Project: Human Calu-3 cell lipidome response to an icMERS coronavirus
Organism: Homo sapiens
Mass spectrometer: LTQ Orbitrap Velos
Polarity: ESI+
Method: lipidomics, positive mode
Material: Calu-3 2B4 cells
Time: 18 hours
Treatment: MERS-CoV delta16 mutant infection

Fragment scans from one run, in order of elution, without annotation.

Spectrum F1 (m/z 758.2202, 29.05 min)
#M/Z|int
147.0653|0.077
149.0449|0.254
184.0733|1.000
221.0842|0.156
225.0428|0.138
281.0511|0.366
299.0617|0.232
341.0174|0.211
344.9767|0.086
359.0284|0.168

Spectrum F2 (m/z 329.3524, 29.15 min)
#M/Z|int
98.9840|1.000
128.9536|0.394
175.0750|0.143
176.9873|0.099
195.0365|0.191
226.8859|0.213
262.2285|0.097
299.3143|0.121
301.3284|0.478
311.3137|0.291

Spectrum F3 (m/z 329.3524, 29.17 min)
#M/Z|int
175.0265|0.307
203.1900|0.105
231.2286|0.134
244.8377|0.188
250.9566|0.450
252.9844|1.000
273.1860|0.106
301.3209|0.906
311.2879|0.995
312.2633|0.227

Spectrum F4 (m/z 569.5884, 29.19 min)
#M/Z|int
284.2950|0.604
285.2985|1.000
286.3013|0.521

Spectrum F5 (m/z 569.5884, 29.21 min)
#M/Z|int
284.2921|0.511
285.2813|1.000
286.2818|0.540

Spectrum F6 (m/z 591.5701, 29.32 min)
#M/Z|int
306.3404|0.361
307.2766|1.000
308.2363|0.673
510.3372|0.042
529.6343|0.050
531.3246|0.060
533.3743|0.074
555.5454|0.069
573.4819|0.391
574.4704|0.416

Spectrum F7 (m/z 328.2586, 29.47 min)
#M/Z|int
250.9403|0.066
252.9984|0.082
300.3428|1.000
310.2994|0.648
311.3654|0.164

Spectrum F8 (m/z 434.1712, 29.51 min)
#M/Z|int
128.9567|0.134
321.0205|0.277
322.9615|0.769
324.9855|0.382
385.2386|0.796
389.1196|0.138
413.2782|0.130
415.4516|0.173
416.5039|1.000
417.3027|0.680

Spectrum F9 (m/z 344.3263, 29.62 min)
#M/Z|int
149.0601|0.043
173.0962|0.185
201.1276|1.000
219.1393|0.045
289.0992|0.281
296.3318|0.067

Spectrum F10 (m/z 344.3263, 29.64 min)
#M/Z|int
173.1280|0.183
189.1201|0.104
201.0706|1.000
219.1872|0.270
249.2083|0.129
284.2583|0.193
289.1566|0.306
296.2774|0.097
326.2590|0.342
327.2325|0.326

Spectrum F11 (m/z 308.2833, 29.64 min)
#M/Z|int
95.0853|0.140
107.8456|0.139
262.2179|0.163
273.2568|0.614
291.2684|1.000
306.2486|0.139

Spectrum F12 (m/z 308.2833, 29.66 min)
#M/Z|int
111.0110|0.077
139.1024|0.069
169.1885|0.072
170.1723|0.083
193.1225|0.090
198.2008|0.125
263.2030|0.064
273.3344|0.250
290.2719|0.434
291.2482|1.000

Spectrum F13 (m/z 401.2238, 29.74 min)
#M/Z|int
343.2516|0.047
345.2241|1.000
346.2835|0.250
355.4285|0.063
365.3847|0.084
371.3849|0.094
383.3731|0.421
384.3904|0.053
392.9923|0.042

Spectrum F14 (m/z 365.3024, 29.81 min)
#M/Z|int
109.0884|0.445
123.0008|0.154
135.0913|0.060
137.0402|0.059
225.1226|0.096
243.2077|0.095
307.2821|0.148
319.3795|0.123
329.3027|0.070
347.3231|1.000

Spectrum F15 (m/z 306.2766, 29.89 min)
#M/Z|int
79.0697|0.136
119.1066|0.141
183.1175|0.141
188.0930|0.138
246.2137|0.124
248.1797|0.124
263.2072|0.154
278.3303|0.193
289.2821|1.000
296.8631|0.130

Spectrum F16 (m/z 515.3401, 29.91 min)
#M/Z|int
128.9541|0.054
347.1420|0.047
385.1881|0.047
403.2009|0.208
441.2550|0.345
459.2662|1.000

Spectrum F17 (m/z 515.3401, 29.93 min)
#M/Z|int
430.0875|0.055
441.3530|0.122
455.3015|0.046
459.3167|1.000
497.4870|0.107
498.4452|0.053

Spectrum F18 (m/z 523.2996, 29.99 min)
#M/Z|int
116.9381|0.170
193.0231|0.133
221.1370|0.129
309.1707|0.066
325.1503|0.509
401.2260|1.000
505.2972|0.104

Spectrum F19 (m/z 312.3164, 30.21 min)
#M/Z|int
275.3044|0.049
277.3017|0.477
294.3199|0.082
295.3224|1.000

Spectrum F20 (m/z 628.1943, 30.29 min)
#M/Z|int
223.0582|0.757
341.3400|0.317
371.0894|1.000
445.2674|0.545
543.1818|0.377
568.5389|0.189
592.7311|0.184
593.4017|0.278
610.5183|0.298
611.5110|0.675

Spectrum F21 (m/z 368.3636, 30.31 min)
#M/Z|int
295.2349|0.111
308.2825|0.068
310.3857|0.054
326.3470|0.045
332.3310|0.076
340.3281|1.000
350.3096|0.347
351.3445|0.147
368.3629|0.578

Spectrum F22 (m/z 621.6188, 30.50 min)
#M/Z|int
310.3463|0.597
311.3091|1.000
312.3256|0.718
561.5818|0.064
562.6234|0.063
563.3801|0.055
577.2980|0.055
603.5943|0.141
604.4349|0.090
613.6144|0.068

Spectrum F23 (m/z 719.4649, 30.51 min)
#M/Z|int
100.9695|0.053
135.0799|0.125
184.0733|0.783
185.0767|0.095
191.1430|1.000
192.1464|0.614
193.1502|0.091
272.2515|0.059
441.9537|0.054
719.4595|0.295

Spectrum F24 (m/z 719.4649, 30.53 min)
#M/Z|int
184.0826|0.053
192.1532|0.044
645.4611|0.050
646.3848|0.216
701.6343|0.243
702.4725|1.000

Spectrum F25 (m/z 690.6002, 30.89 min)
#M/Z|int
183.9938|0.717
331.3664|0.187
332.3040|0.301
406.1707|0.287
630.7109|1.000
634.6116|0.285
643.5366|0.223
647.4446|0.199
672.7438|0.611
673.6348|0.292

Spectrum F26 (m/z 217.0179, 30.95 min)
#M/Z|int
111.1172|0.153
114.9938|0.091
129.0096|0.107
129.9542|0.108
134.8926|0.073
155.0733|0.524
157.0787|0.690
173.0626|0.917
175.1675|0.248
199.0953|1.000

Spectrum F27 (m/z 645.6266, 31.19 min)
#M/Z|int
184.0042|0.217
334.3286|0.292
339.1331|0.210
361.1248|0.283
560.2111|0.254
582.6437|0.188
587.5616|0.237
599.5531|0.206
627.6449|1.000
628.5687|0.375

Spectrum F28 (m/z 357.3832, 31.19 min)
#M/Z|int
147.0695|0.264
231.1741|1.000
263.7773|0.273
296.3021|0.465
316.8607|0.614
331.7962|0.264
339.3428|0.483

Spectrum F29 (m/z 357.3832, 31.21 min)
#M/Z|int
191.1772|0.184
231.1321|0.770
237.1054|0.210
273.1724|0.149
283.3117|0.199
296.3701|0.189
297.2349|0.192
301.2691|0.338
339.3861|1.000
340.2736|0.767

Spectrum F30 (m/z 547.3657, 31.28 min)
#M/Z|int
443.3694|0.088
445.4586|0.093
459.5147|0.100
460.3588|0.095
471.5710|0.099
487.4460|0.113
489.3723|0.241
501.4453|0.102
529.3987|1.000
530.4693|0.382

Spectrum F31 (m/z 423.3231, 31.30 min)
#M/Z|int
151.1066|0.072
191.1608|0.041
319.3173|0.069
335.3361|0.045
363.3909|0.147
379.3692|0.053
382.2367|0.379
387.4568|0.062
405.3226|1.000
406.2426|0.268

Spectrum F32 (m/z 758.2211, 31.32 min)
#M/Z|int
149.0450|0.087
184.0733|1.000
221.0844|0.068
281.0510|0.135
299.0618|0.108
341.0176|0.111
355.0703|0.075
359.0287|0.073
415.0367|0.104

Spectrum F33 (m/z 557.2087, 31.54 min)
#M/Z|int
183.1414|0.104
339.9303|0.141
472.2372|0.063
538.1946|0.056
540.0186|1.000

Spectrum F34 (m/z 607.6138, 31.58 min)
#M/Z|int
298.2794|0.294
310.2687|0.599
323.2034|1.000
324.3057|0.048
341.2025|0.107
413.2620|0.109
549.4075|0.052
551.4067|0.050
589.6108|0.116
590.7653|0.049

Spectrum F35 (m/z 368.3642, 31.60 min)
#M/Z|int
297.2650|0.368
308.3044|0.044
309.3670|0.102
315.3173|0.068
327.1378|0.043
340.3792|0.158
350.3647|1.000
351.3029|0.380

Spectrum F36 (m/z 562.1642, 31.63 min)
#M/Z|int
361.3503|0.987
362.3010|0.337
421.4428|0.272
477.2909|0.117
502.4080|0.207
516.4280|0.279
517.4357|0.644
543.5731|0.393
544.4149|1.000
545.4213|0.250

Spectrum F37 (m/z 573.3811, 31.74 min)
#M/Z|int
415.4885|0.158
488.3724|0.165
489.2318|0.258
513.5193|0.324
514.4991|0.302
515.4431|0.498
531.4800|0.176
555.4951|1.000
556.4895|0.517
565.3370|0.385

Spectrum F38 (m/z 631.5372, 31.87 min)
#M/Z|int
334.2632|0.058
364.3449|0.053
476.4810|0.172
477.4893|0.092
518.4915|0.159
519.4797|1.000
520.4565|0.255
613.5673|0.057

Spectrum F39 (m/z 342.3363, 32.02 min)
#M/Z|int
314.3324|1.000
315.3667|0.067
324.3373|0.677
325.3633|0.062

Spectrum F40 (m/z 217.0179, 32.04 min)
#M/Z|int
111.0482|0.082
115.0840|0.085
155.0690|0.719
156.9937|0.572
161.0952|0.105
173.1405|0.574
175.1420|0.081
176.0257|0.062
189.1689|0.042
199.0669|1.000

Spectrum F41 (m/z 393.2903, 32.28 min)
#M/Z|int
113.0272|0.335
148.9341|0.752
149.9592|0.713
150.9270|0.486
279.1252|0.222
280.0963|0.545
281.1216|1.000
335.3361|0.194
375.3284|0.501
376.3175|0.233

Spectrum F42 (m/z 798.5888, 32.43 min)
#M/Z|int
591.6856|0.616
594.6812|0.178
599.5944|0.325
714.3531|0.228
722.4219|0.205
739.4213|0.854
740.3506|0.192
762.6668|0.201
780.5106|1.000
781.5148|0.243

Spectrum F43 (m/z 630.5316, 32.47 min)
#M/Z|int
475.4958|0.057
476.4812|0.115
518.4272|1.000
519.4183|0.309

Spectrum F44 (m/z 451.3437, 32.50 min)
#M/Z|int
311.2087|0.101
333.2757|0.178
363.2979|0.112
367.1899|0.113
377.4291|0.100
391.1590|0.198
392.2872|0.135
395.4241|0.107
433.4088|1.000
434.4629|0.353

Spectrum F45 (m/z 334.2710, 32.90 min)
#M/Z|int
116.8950|0.076
128.9536|0.187
131.1307|0.077
164.9197|0.115
170.9693|0.073
190.8275|0.069
194.0224|0.086
215.0251|0.070
334.2748|1.000

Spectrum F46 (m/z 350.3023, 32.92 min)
#M/Z|int
294.2794|0.110
315.3043|0.148
320.2921|1.000
333.3151|0.256

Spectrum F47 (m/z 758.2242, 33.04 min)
#M/Z|int
149.0450|0.216
184.0734|1.000
221.0845|0.128
225.0431|0.110
281.0515|0.277
299.0620|0.171
326.9647|0.062
341.0175|0.163
344.9765|0.073
359.0283|0.104

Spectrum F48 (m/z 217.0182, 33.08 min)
#M/Z|int
111.0866|0.055
154.9835|0.580
157.1202|0.564
158.0155|0.053
173.0808|1.000
175.0650|0.234
199.1564|0.884

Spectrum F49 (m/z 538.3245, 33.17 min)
#M/Z|int
104.1068|1.000
124.9996|0.044
167.9797|0.480
184.0732|0.212
477.2718|0.903
495.2830|0.108
538.3243|0.754

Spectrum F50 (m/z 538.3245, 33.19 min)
#M/Z|int
167.9159|0.091
477.2976|1.000
478.3955|0.135
505.1569|0.061
520.9605|0.250

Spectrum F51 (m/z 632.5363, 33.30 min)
#M/Z|int
476.4004|0.173
477.4743|0.164
478.4996|0.101
518.4424|0.171
519.4533|0.834
520.4730|1.000
521.4677|0.083

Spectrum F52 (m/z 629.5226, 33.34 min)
#M/Z|int
475.5054|0.116
476.4890|0.143
517.5135|0.144
518.4955|1.000
543.5305|0.044

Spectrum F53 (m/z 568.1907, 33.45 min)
#M/Z|int
371.1442|0.285
435.4666|0.042
507.4659|0.086
508.4145|0.056
519.0856|1.000
523.4667|0.069
532.4318|0.069
549.7814|0.087
550.4652|0.207
551.5214|0.161

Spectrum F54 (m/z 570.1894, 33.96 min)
#M/Z|int
371.2889|0.135
373.1794|0.156
476.3557|0.104
509.4729|0.141
520.4938|0.138
521.2615|0.895
534.0813|0.105
551.4713|0.281
552.5146|0.551
553.5389|1.000

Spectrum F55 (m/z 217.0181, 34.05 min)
#M/Z|int
111.0347|0.088
129.0647|0.199
133.0875|0.103
147.0338|0.089
155.0058|1.000
157.0070|0.364
172.9743|0.631
189.1993|0.063
199.1001|0.698
200.1117|0.119

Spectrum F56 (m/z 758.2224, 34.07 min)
#M/Z|int
149.0451|0.190
184.0736|1.000
221.0847|0.144
225.0428|0.082
281.0515|0.314
299.0624|0.196
341.0180|0.201
355.0704|0.128
359.0287|0.163
415.0369|0.120

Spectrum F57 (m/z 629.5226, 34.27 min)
#M/Z|int
363.2746|0.018
431.3369|0.188
461.3349|0.027
475.3997|0.076
487.4000|0.026
517.3976|0.357
543.4619|0.077
614.5003|0.017
629.5225|1.000

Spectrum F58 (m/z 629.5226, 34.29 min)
#M/Z|int
431.3507|0.214
461.3516|0.053
475.4491|0.057
487.3984|0.063
517.4040|1.000
518.4003|0.080
543.4372|0.158

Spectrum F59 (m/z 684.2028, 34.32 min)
#M/Z|int
149.0448|0.190
221.0842|0.443
225.0434|0.239
281.0509|0.125
285.0098|0.133
341.0175|1.000
355.0701|0.617
359.0282|0.761
400.9833|0.165
429.0879|0.428

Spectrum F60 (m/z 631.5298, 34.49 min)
#M/Z|int
432.3401|0.032
433.3437|0.020
476.4012|0.017
477.4048|0.011
517.3975|0.016
518.4008|0.104
519.4034|0.120
544.4667|0.013
545.4683|0.021
631.5297|1.000
